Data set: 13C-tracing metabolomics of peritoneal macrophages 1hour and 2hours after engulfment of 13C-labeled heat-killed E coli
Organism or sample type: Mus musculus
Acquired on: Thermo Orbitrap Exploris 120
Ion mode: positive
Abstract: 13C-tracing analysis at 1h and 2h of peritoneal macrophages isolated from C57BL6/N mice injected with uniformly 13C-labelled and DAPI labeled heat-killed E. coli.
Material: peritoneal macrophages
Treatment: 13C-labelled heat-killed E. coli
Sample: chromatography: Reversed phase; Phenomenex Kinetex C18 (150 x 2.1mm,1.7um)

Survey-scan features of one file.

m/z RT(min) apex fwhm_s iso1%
90.007 1.86 1.8e5 11 -
346.009 1.86 6.2e4 8 -
238.090 1.86 5.2e4 1 -
195.993 1.87 4.3e5 12 -
112.520 1.87 3.4e5 9 -
239.162 1.87 1.7e5 3 -
328.915 1.87 1.3e5 8 -
291.196 1.87 1.2e5 2 -
187.133 1.87 9.1e4 2 -
305.899 1.87 6.5e4 5 -
184.115 1.87 6.1e4 2 -
217.957 1.87 5.6e4 4 -
516.299 1.87 5.4e4 2 -
130.533 1.87 5.6e5 11 -
199.169 1.87 5.2e5 2 14
246.243 1.87 4.4e5 2 12
345.227 1.87 3.6e5 3 -
167.999 1.87 1.9e5 9 -
303.058 1.87 1.8e5 10 -
300.290 1.87 1.5e5 2 -
325.227 1.87 1.5e5 2 -
309.206 1.87 9.5e4 4 -
252.973 1.87 7.9e4 9 -
308.858 1.87 6.4e4 7 -
128.107 1.87 6.3e4 3 -
202.126 1.87 5.9e4 4 -
129.536 1.87 5.0e4 6 -
213.983 1.88 1.1e5 10 -
337.125 1.88 1.0e5 2 -
138.995 1.88 9.8e4 7 -
143.959 1.88 9.2e4 10 -
289.889 1.88 6.6e4 6 -
330.916 1.88 6.5e4 8 -
359.107 1.88 6.5e4 1 -
185.983 1.88 6.1e4 9 -
224.012 1.88 5.7e4 8 -
297.055 1.88 5.6e4 1 -
156.991 1.88 6.9e5 7 -
145.122 1.88 1.1e5 2 -
309.227 1.88 8.1e4 2 -
127.112 1.89 3.2e5 2 -
141.983 1.89 2.5e5 12 -
207.186 1.89 7.8e4 7 -
331.209 1.89 6.0e4 2 -
200.000 1.89 5.5e4 5 -
172.991 1.89 5.0e4 7 -
185.115 1.89 8.3e5 1 10
163.133 1.89 5.4e5 2 -
91.505 1.89 3.5e5 7 -
158.986 1.89 3.0e5 11 -
109.524 1.89 1.3e5 7 -
107.071 1.89 8.7e4 2 -
167.107 1.89 7.8e4 8 -
91.009 1.89 7.0e4 9 -
131.022 1.89 5.7e4 11 -
101.012 1.89 5.7e4 2 -
120.526 1.89 5.4e4 4 -
113.017 1.89 5.5e5 8 -
196.017 1.89 9.4e4 10 -
119.528 1.89 8.2e4 8 -
212.164 1.89 7.3e4 2 -
184.986 1.90 9.8e5 14 6
111.519 1.90 3.4e5 13 -
339.285 1.90 2.6e5 2 -
302.305 1.90 2.0e5 2 -
174.957 1.90 1.8e5 10 -
207.159 1.90 1.2e5 2 -
101.509 1.90 1.1e5 11 -
222.606 1.90 6.8e4 2 -
346.230 1.90 6.7e4 3 -
482.361 1.90 6.6e4 11 -
390.285 1.90 6.5e4 5 -
251.162 1.90 5.9e4 1 -
176.952 1.90 5.6e4 9 -
161.970 1.90 5.5e4 9 -
90.507 1.90 1.0e6 14 -
327.217 1.90 4.2e5 2 19
367.209 1.90 3.8e5 2 19
349.258 1.90 1.8e5 3 -
229.141 1.90 7.2e4 4 -
269.211 1.90 7.2e4 14 -
113.519 1.90 7.0e4 8 -
279.019 1.90 6.6e4 2 -
337.279 1.90 5.7e4 2 -
111.522 1.91 8.5e5 14 -
119.014 1.91 3.3e5 12 -
213.185 1.91 1.3e5 5 -
406.748 1.91 9.7e4 12 -
233.078 1.91 8.8e4 1 -
184.001 1.91 8.0e4 12 -
183.078 1.91 6.2e4 1 -
78.999 1.91 5.2e4 4 -
156.991 1.91 6.0e5 5 -
232.137 1.91 3.0e5 2 -
132.035 1.91 1.3e5 8 -
268.063 1.91 9.2e4 2 -
371.240 1.91 8.0e4 3 -
183.138 1.91 7.6e4 7 -
108.023 1.91 6.6e4 13 -
188.979 1.91 6.1e4 10 -
133.033 1.91 6.0e4 2 -
215.983 1.91 5.3e4 6 -
186.981 1.92 3.6e5 15 -
165.991 1.92 1.1e5 12 -
219.195 1.92 1.0e5 2 -
411.304 1.92 7.2e4 5 -
335.106 1.92 1.3e5 2 -
353.145 1.92 7.5e4 1 -
160.043 1.92 6.3e4 2 -
216.196 1.92 5.6e4 2 -
176.071 1.92 5.4e4 1 -
526.293 1.93 1.3e5 3 34
133.530 1.93 7.7e4 9 -
434.807 1.93 6.4e4 3 -
163.991 1.93 6.0e4 9 -
318.191 1.93 5.6e4 2 -
132.531 1.93 4.5e5 12 -
207.017 1.93 2.8e5 12 11
525.375 1.93 2.4e5 11 -
226.012 1.93 6.7e4 13 -
295.151 1.93 6.5e4 4 -
139.988 1.93 5.2e5 13 5
226.180 1.93 5.2e5 2 11
244.191 1.93 4.9e5 2 15
130.522 1.93 2.8e5 12 -
266.173 1.93 2.2e5 2 19
186.131 1.93 1.8e5 11 -
200.237 1.93 8.8e4 2 -
413.247 1.93 8.2e4 1 -
386.290 1.93 5.2e4 1 -
205.017 1.94 1.2e5 11 -
175.169 1.94 1.1e5 2 -
405.285 1.94 8.2e5 2 22
450.343 1.94 2.0e5 2 23
318.300 1.94 2.0e5 1 22
290.269 1.94 1.6e5 2 -
250.619 1.94 1.3e5 2 -
230.106 1.94 1.2e5 2 -
251.619 1.94 1.0e5 2 -
271.274 1.94 7.5e4 2 -
301.285 1.94 6.5e4 2 -
157.159 1.94 5.3e4 1 -
524.371 1.95 9.3e5 11 -
230.248 1.95 6.9e5 2 15
403.233 1.95 6.8e5 12 20
422.311 1.95 5.6e5 2 22
399.764 1.95 4.0e5 14 41
369.264 1.95 1.9e5 2 -
329.159 1.95 9.9e4 12 -
508.376 1.95 8.4e4 9 -
211.169 1.95 8.3e4 11 -
367.173 1.95 6.4e4 4 -
426.218 1.95 6.2e4 7 -
311.222 1.95 5.6e4 13 -
311.147 1.95 5.2e4 6 -
365.193 1.95 5.2e4 11 -
443.241 1.95 1.1e5 2 -
181.122 1.95 5.0e4 13 -
109.522 1.96 2.6e5 27 -
245.211 1.96 2.1e5 4 -
384.290 1.96 1.9e5 1 -
272.258 1.96 1.2e5 2 -
267.193 1.96 1.1e5 3 -
285.290 1.96 6.0e4 1 -
371.316 1.96 5.3e4 12 -
227.201 1.96 3.7e5 4 15
186.222 1.96 1.6e5 2 -
388.306 1.96 8.3e4 1 -
288.253 1.96 5.8e4 2 -
407.249 1.96 5.3e4 10 -
280.097 1.96 5.2e4 9 -
434.306 1.97 9.2e4 9 -
343.295 1.97 5.3e5 2 23
344.280 1.97 1.1e5 2 -
215.164 1.97 1.0e5 2 -
278.610 1.97 7.6e4 2 -
179.143 1.97 6.2e4 3 -
237.146 1.97 5.1e4 2 -
502.293 1.98 1.1e6 2 29
288.290 1.98 3.2e5 2 18
365.278 1.98 2.3e5 2 17
214.180 1.98 1.5e5 2 -
236.162 1.98 1.1e5 2 -
197.154 1.98 9.4e4 7 -
354.932 1.98 9.1e4 21 -
381.189 1.98 5.2e4 8 -
334.186 1.98 5.2e4 2 -
223.988 1.98 7.2e5 37 -
298.274 1.98 1.3e5 2 -
244.263 1.98 1.3e5 3 -
524.275 1.98 8.6e4 2 -
99.081 1.98 7.6e4 2 -
429.218 1.98 6.9e4 2 -
280.263 1.98 5.7e4 1 -
225.185 1.98 5.7e4 11 -
163.112 1.98 4.6e5 2 11
400.764 1.98 2.1e5 14 -
442.338 1.98 6.3e4 2 -
249.162 1.99 1.4e5 2 -
227.164 1.99 9.1e4 2 -
414.321 1.99 8.5e4 1 -
415.194 1.99 5.2e4 2 -
383.204 1.99 5.2e4 12 -
216.141 1.99 2.4e5 10 15
277.128 1.99 2.1e5 2 -
234.114 1.99 1.0e5 2 -
364.269 1.99 6.1e4 5 -
421.144 1.99 5.6e4 2 -
313.237 2.00 1.0e6 2 18
299.110 2.00 4.0e5 2 13
213.600 2.00 2.4e5 2 24
375.212 2.00 1.7e5 2 -
277.216 2.00 1.6e5 2 -
322.186 2.00 1.6e5 2 -
348.274 2.00 1.3e5 2 -
327.141 2.00 1.2e5 2 -
185.117 2.00 1.0e5 2 -
235.114 2.00 9.8e4 2 28
370.295 2.00 9.2e4 2 -
426.194 2.00 9.0e4 2 -
385.167 2.00 8.8e4 2 -
526.314 2.00 8.7e4 12 -
428.194 2.00 8.1e4 2 -
528.309 2.00 7.5e4 3 -
369.204 2.00 6.4e4 2 -
203.091 2.00 5.6e4 1 -
411.189 2.00 5.5e4 3 -
85.076 2.00 9.6e5 3 -
326.215 2.00 2.9e5 2 27
388.277 2.00 2.3e5 2 -
443.241 2.00 1.3e5 2 38
376.306 2.00 1.1e5 2 -
155.143 2.00 1.0e5 7 -
214.601 2.00 9.9e4 2 -
195.138 2.00 8.9e4 3 -
211.133 2.00 8.2e4 2 -
401.761 2.00 8.1e4 22 -
426.171 2.00 5.8e4 2 -
340.230 2.01 3.9e5 2 26
450.343 2.01 2.6e5 2 27
401.266 2.01 1.3e5 11 -
369.263 2.01 1.1e5 2 -
224.988 2.01 8.3e4 29 -
397.325 2.01 1.8e5 10 -
546.353 2.01 1.2e5 8 -
241.216 2.01 9.9e4 4 -
136.022 2.01 7.6e4 4 -
399.349 2.01 5.4e4 5 -
349.199 2.01 5.1e4 7 -
302.305 2.02 5.5e5 2 17
369.225 2.02 8.9e4 10 -
790.560 2.02 6.7e4 16 -
272.258 2.02 2.7e5 2 16
385.183 2.02 9.6e4 3 -
294.240 2.02 6.1e4 2 -
324.301 2.02 5.7e4 4 -
261.110 2.02 1.4e5 2 -
381.243 2.02 6.4e4 8 -
402.263 2.02 5.4e4 9 -
228.196 2.03 9.6e5 2 14
250.178 2.03 8.2e5 2 12
258.279 2.03 1.4e5 2 -
399.361 2.03 1.3e5 1 -
373.274 2.03 6.0e4 1 -
416.337 2.03 3.2e5 2 27
270.316 2.03 1.5e5 2 17
191.164 2.04 1.3e5 2 -
372.311 2.04 9.4e5 1 22
223.064 2.04 1.3e5 1 -
386.358 2.04 1.3e5 2 -
383.259 2.04 6.6e4 9 -
214.253 2.04 6.4e4 5 -
374.326 2.05 2.9e5 2 22
481.310 2.05 2.1e5 1 28
351.214 2.05 1.3e5 8 -
163.112 2.05 1.1e6 2 11
409.162 2.05 4.9e5 1 20
387.180 2.05 2.2e5 2 25
404.207 2.05 1.8e5 2 -
425.136 2.05 7.3e4 1 -
301.075 2.06 3.7e5 2 16
210.185 2.06 7.0e4 2 -
151.112 2.06 5.4e4 2 -
442.353 2.06 2.6e5 2 25
616.177 2.06 2.1e5 4 41
203.201 2.06 2.0e5 2 -
151.075 2.06 1.9e5 2 -
316.321 2.06 9.1e4 3 -
185.190 2.06 6.4e4 2 -
704.010 2.06 6.1e4 4 -
313.237 2.07 1.0e6 2 17
398.327 2.07 4.1e5 2 26
375.212 2.07 1.9e5 2 -
192.138 2.07 1.6e5 1 -
376.306 2.07 1.5e5 2 -
277.216 2.07 1.4e5 2 -
369.204 2.07 1.3e5 2 -
385.167 2.07 1.2e5 2 -
348.274 2.07 9.8e4 2 -
387.168 2.07 7.7e4 1 -
411.189 2.07 7.2e4 1 -
767.435 2.07 6.9e4 1 -
705.453 2.07 6.6e4 1 -
470.309 2.07 6.3e4 2 -
472.342 2.07 6.1e4 1 -
304.300 2.07 9.2e5 2 23
260.168 2.07 2.9e5 2 -
337.235 2.07 1.2e5 6 -
342.373 2.07 1.0e5 4 -
302.305 2.07 4.6e5 2 26
153.114 2.07 1.9e5 1 -
448.342 2.08 1.0e6 2 28
344.316 2.08 3.0e5 2 21
255.232 2.08 1.5e5 5 18
340.357 2.08 7.4e4 5 -
273.242 2.08 6.7e4 5 -
371.327 2.08 6.7e5 2 21
393.309 2.08 4.2e5 2 28
386.327 2.08 1.3e5 2 -
225.149 2.08 9.8e4 1 -
703.510 2.08 8.4e4 6 -
279.157 2.08 7.5e4 2 -
493.346 2.08 5.8e4 1 -
531.242 2.08 5.5e4 1 -
424.342 2.09 4.3e5 2 28
225.196 2.09 8.6e4 2 -
445.326 2.09 7.3e4 3 -
474.358 2.09 6.4e4 2 -
327.008 2.09 3.1e5 1 -
329.005 2.09 2.8e5 2 -
311.185 2.09 1.2e5 2 -
199.180 2.09 1.1e5 2 -
331.002 2.09 1.1e5 1 -
299.183 2.09 7.1e4 2 -
302.297 2.10 2.1e5 2 -
258.279 2.10 1.2e5 4 -
681.997 2.10 1.1e5 6 -
316.343 2.10 8.6e4 2 -
678.471 2.10 8.1e4 5 -
335.219 2.10 7.2e4 15 -
388.342 2.10 7.0e4 2 -
765.526 2.10 1.6e5 16 -
209.154 2.10 1.1e5 2 -
767.434 2.11 2.1e5 1 -
457.205 2.11 7.7e4 2 -
404.124 2.11 6.4e4 2 -
452.249 2.11 5.8e4 2 -
298.347 2.11 7.0e5 2 23
748.528 2.11 3.0e5 16 -
791.542 2.11 2.0e5 16 -
706.585 2.11 1.6e5 21 -
681.495 2.11 1.2e5 5 45
554.273 2.11 9.8e4 2 -
488.301 2.11 9.6e4 2 -
151.112 2.11 9.2e4 2 -
778.539 2.11 6.6e4 15 -
572.359 2.11 5.7e4 2 -
483.249 2.11 9.8e5 2 28
846.443 2.11 8.9e5 1 48
281.138 2.11 4.5e5 2 14
517.291 2.11 3.1e5 2 24
458.254 2.11 3.1e5 2 29
867.372 2.11 3.0e5 1 50
722.512 2.11 2.3e5 16 -
97.076 2.11 2.1e5 1 -
540.307 2.11 2.0e5 2 -
446.254 2.11 2.0e5 2 40
476.265 2.11 1.9e5 2 -
501.296 2.11 1.8e5 2 -
473.265 2.11 1.8e5 2 32
295.118 2.11 1.7e5 2 -
119.085 2.11 1.7e5 2 -
397.201 2.11 1.7e5 2 29
505.181 2.11 1.6e5 2 -
499.280 2.11 1.3e5 2 -
172.170 2.11 1.2e5 2 -
538.387 2.11 1.1e5 4 -
428.396 2.11 1.1e5 2 -
462.249 2.11 1.1e5 2 -
549.380 2.11 1.1e5 2 66
255.582 2.11 9.0e4 2 -
235.133 2.11 8.9e4 2 -
527.275 2.11 8.9e4 2 -
555.318 2.11 7.6e4 2 -
442.315 2.11 7.5e4 3 -
495.152 2.11 7.4e4 2 -
299.149 2.11 7.0e4 2 -
125.071 2.11 6.5e4 2 -
571.393 2.11 6.2e4 1 -
109.299 2.11 6.0e4 2 -
683.973 2.11 5.6e4 4 -
346.332 2.11 5.3e4 1 -
103.803 2.11 5.1e4 1 -
429.399 2.12 4.5e5 2 -
764.523 2.12 3.2e5 16 -
427.392 2.12 1.8e5 2 -
271.188 2.12 1.3e5 2 -
787.669 2.12 9.0e4 21 -
249.206 2.12 8.0e4 2 -
370.332 2.12 6.6e4 2 -
